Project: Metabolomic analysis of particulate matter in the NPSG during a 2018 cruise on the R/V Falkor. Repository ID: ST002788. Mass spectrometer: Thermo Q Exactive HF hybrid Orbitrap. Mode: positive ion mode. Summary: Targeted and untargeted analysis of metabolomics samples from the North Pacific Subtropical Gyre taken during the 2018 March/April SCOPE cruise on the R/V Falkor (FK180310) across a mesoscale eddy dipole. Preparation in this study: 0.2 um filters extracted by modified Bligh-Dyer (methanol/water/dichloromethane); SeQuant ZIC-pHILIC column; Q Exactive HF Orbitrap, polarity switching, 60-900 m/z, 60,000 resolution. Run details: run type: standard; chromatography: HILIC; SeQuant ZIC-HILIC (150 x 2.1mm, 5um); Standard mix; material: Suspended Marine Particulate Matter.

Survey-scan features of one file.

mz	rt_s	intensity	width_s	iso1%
137.107	8	1.0e5	12	-
127.050	8	8.9e4	6	-
126.078	8	8.3e4	91	-
140.034	8	8.0e4	5	-
114.055	8	7.7e4	13	-
96.045	8	7.4e4	9	-
279.157	8	6.6e4	6	-
294.952	10	1.6e5	81	-
360.323	10	6.0e4	18	-
122.060	10	5.8e4	49	-
183.161	12	4.7e4	79	-
94.066	13	2.8e5	20	-
136.076	13	1.1e5	34	-
390.249	13	7.7e4	53	-
304.212	13	6.3e4	93	-
207.018	13	5.6e4	42	-
116.118	13	4.3e4	51	-
318.228	14	5.7e4	64	-
106.065	15	4.5e4	91	-
320.207	16	1.7e5	116	-
108.081	16	1.3e5	36	-
130.065	16	6.1e4	30	-
193.002	16	4.8e4	23	-
309.041	17	2.7e5	62	-
290.196	17	1.2e5	61	-
334.222	17	1.1e5	53	-
346.222	17	9.9e4	108	-
408.259	17	8.6e4	62	-
123.007	17	8.2e4	112	-
348.238	17	6.9e4	55	-
292.212	17	6.2e4	59	-
149.014	17	4.8e4	39	-
284.197	18	6.5e4	46	-
422.275	18	5.1e4	63	-
354.099	18	4.7e4	39	-
89.060	23	4.7e4	69	-
175.112	23	4.4e4	16	-
378.249	23	5.5e4	87	-
167.154	25	4.9e4	82	-
137.984	25	4.6e4	38	-
242.223	26	5.8e4	79	-
404.264	26	5.2e4	81	-
366.249	26	4.9e4	54	-
360.238	27	5.7e4	96	-
147.102	27	4.8e4	43	-
286.165	27	4.5e4	41	-
346.186	27	4.4e4	18	-
83.050	29	4.2e4	23	-
161.999	30	4.8e4	53	-
297.050	31	1.5e5	48	-
350.217	31	1.4e5	108	-
274.201	31	6.1e4	60	-
434.275	31	4.1e4	15	-
149.117	32	1.5e5	181	-
187.144	32	5.6e4	85	-
116.107	33	1.6e5	223	-
330.191	33	4.2e4	59	-
152.128	34	4.4e4	60	-
368.228	34	4.3e4	6	-
360.323	34	4.1e4	20	-
367.094	35	2.4e5	85	-
369.189	41	4.3e4	39	-
346.186	42	4.4e4	59	-
214.144	42	4.1e4	45	-
418.243	43	4.8e4	62	-
313.996	44	9.0e4	99	-
390.212	46	4.7e4	83	-
357.098	47	1.6e5	97	-
327.142	47	4.6e4	94	-
410.239	47	4.6e4	85	-
398.994	49	4.5e4	22	-
306.191	50	2.0e5	139	-
228.131	50	4.5e4	11	-
301.126	51	4.6e4	19	-
337.205	51	4.2e4	39	-
438.270	55	4.9e4	67	-
251.164	55	4.4e4	10	-
126.103	56	5.4e4	18	-
137.082	56	4.5e4	11	-
105.045	64	4.7e4	22	-
241.003	65	5.8e4	78	-
214.144	65	4.3e4	39	-
165.102	65	4.2e4	14	-
198.149	66	4.2e4	84	-
126.103	72	4.2e4	11	-
83.050	72	4.1e4	48	-
137.082	73	4.6e4	24	-
284.927	73	5.2e4	59	-
315.301	74	5.1e4	86	-
105.045	74	4.3e4	23	-
295.190	74	4.2e4	5	-
143.070	74	4.1e4	44	-
240.142	77	5.4e4	98	-
244.935	81	6.5e4	65	-
277.199	81	4.7e4	89	-
227.212	82	5.9e4	105	-
284.295	82	5.1e4	69	-
313.143	82	4.3e4	37	-
153.074	84	5.1e4	85	-
350.181	84	4.9e4	84	-
